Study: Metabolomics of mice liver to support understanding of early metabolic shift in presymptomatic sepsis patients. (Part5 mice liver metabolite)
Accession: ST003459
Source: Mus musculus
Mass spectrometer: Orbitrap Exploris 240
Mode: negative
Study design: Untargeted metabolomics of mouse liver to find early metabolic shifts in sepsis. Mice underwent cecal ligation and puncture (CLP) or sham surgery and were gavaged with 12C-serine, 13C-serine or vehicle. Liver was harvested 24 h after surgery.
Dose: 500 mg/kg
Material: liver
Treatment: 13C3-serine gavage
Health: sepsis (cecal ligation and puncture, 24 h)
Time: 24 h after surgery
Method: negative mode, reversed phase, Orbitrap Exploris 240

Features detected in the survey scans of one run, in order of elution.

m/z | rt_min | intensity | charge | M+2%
463.162 | 14.45 | 4.0e4 | - | -
471.200 | 14.45 | 3.9e4 | - | -
450.184 | 14.46 | 1.2e5 | 1 | 37
473.191 | 14.46 | 8.3e4 | - | -
712.459 | 14.46 | 5.4e4 | - | -
503.156 | 14.46 | 5.3e4 | - | -
518.831 | 14.47 | 3.7e4 | - | -
470.198 | 14.48 | 7.6e4 | - | -
426.172 | 14.48 | 6.9e4 | - | -
285.853 | 14.48 | 3.7e4 | - | -
308.864 | 14.48 | 3.6e4 | - | -
189.889 | 14.48 | 3.5e4 | - | -
507.876 | 14.48 | 3.5e4 | - | -
604.792 | 14.50 | 4.8e4 | - | -
390.873 | 14.50 | 4.6e4 | - | -
195.855 | 14.52 | 3.9e4 | - | -
349.903 | 14.53 | 4.0e4 | - | -
544.819 | 14.53 | 3.8e4 | - | -
305.870 | 14.55 | 4.5e4 | - | -
206.855 | 14.55 | 4.3e4 | - | -
557.871 | 14.55 | 3.8e4 | - | -
200.859 | 14.56 | 1.6e5 | - | -
350.858 | 14.56 | 9.2e4 | - | -
235.827 | 14.56 | 7.4e4 | - | -
561.865 | 14.56 | 6.8e4 | - | -
418.846 | 14.56 | 5.2e4 | - | -
178.961 | 14.56 | 5.2e4 | - | -
342.825 | 14.56 | 4.7e4 | - | -
261.881 | 14.56 | 4.1e4 | - | -
184.890 | 14.56 | 4.1e4 | - | -
328.890 | 14.56 | 3.8e4 | - | -
367.877 | 14.56 | 3.6e4 | - | -
433.871 | 14.56 | 3.5e4 | - | -
619.767 | 14.57 | 3.5e4 | - | -
304.915 | 14.58 | 6.0e4 | - | -
199.899 | 14.60 | 4.6e4 | - | -
312.836 | 14.60 | 4.2e4 | - | -
136.892 | 14.60 | 4.0e4 | - | -
284.878 | 14.60 | 3.8e4 | - | -
289.895 | 14.60 | 3.6e4 | - | -
147.939 | 14.62 | 4.6e4 | - | -
522.776 | 14.62 | 3.4e4 | - | -
308.864 | 14.63 | 3.5e4 | - | -
246.908 | 14.65 | 3.5e4 | - | -
200.859 | 14.66 | 1.7e5 | - | -
216.870 | 14.66 | 4.0e4 | - | -
157.863 | 14.66 | 3.7e4 | - | -
186.934 | 14.66 | 3.7e4 | - | -
597.790 | 14.66 | 3.5e4 | - | -
320.834 | 14.67 | 3.8e4 | - | -
556.720 | 14.67 | 3.6e4 | - | -
793.691 | 14.67 | 3.5e4 | - | -
191.932 | 14.68 | 4.0e4 | - | -
228.897 | 14.68 | 3.7e4 | - | -
168.836 | 14.69 | 4.3e4 | - | -
390.873 | 14.69 | 4.0e4 | - | -
172.831 | 14.70 | 3.8e4 | - | -
166.994 | 14.72 | 3.9e4 | - | -
355.849 | 14.72 | 3.4e4 | - | -
172.894 | 14.75 | 4.1e4 | - | -
168.836 | 14.77 | 3.9e4 | - | -
544.818 | 14.78 | 3.6e4 | - | -
274.960 | 14.79 | 3.6e4 | - | -
250.884 | 14.79 | 3.5e4 | - | -
224.909 | 14.80 | 3.5e4 | - | -
191.932 | 14.81 | 5.3e4 | - | -
426.829 | 14.83 | 3.6e4 | - | -
463.891 | 14.84 | 3.5e4 | - | -
611.717 | 14.85 | 4.2e4 | - | -
610.810 | 14.85 | 4.1e4 | - | -
200.859 | 14.87 | 2.4e5 | - | -
500.784 | 14.87 | 1.2e5 | - | -
515.823 | 14.87 | 1.2e5 | - | -
597.790 | 14.87 | 7.1e4 | - | -
199.851 | 14.87 | 6.6e4 | - | -
550.799 | 14.87 | 5.1e4 | - | -
297.864 | 14.87 | 4.6e4 | - | -
342.825 | 14.87 | 4.5e4 | - | -
120.908 | 14.87 | 3.9e4 | - | -
230.905 | 14.87 | 3.7e4 | - | -
266.896 | 14.89 | 3.7e4 | - | -
754.077 | 14.92 | 3.6e4 | - | -
222.841 | 14.93 | 3.7e4 | - | -
385.163 | 14.94 | 4.0e4 | - | -
425.170 | 14.94 | 3.5e4 | - | -
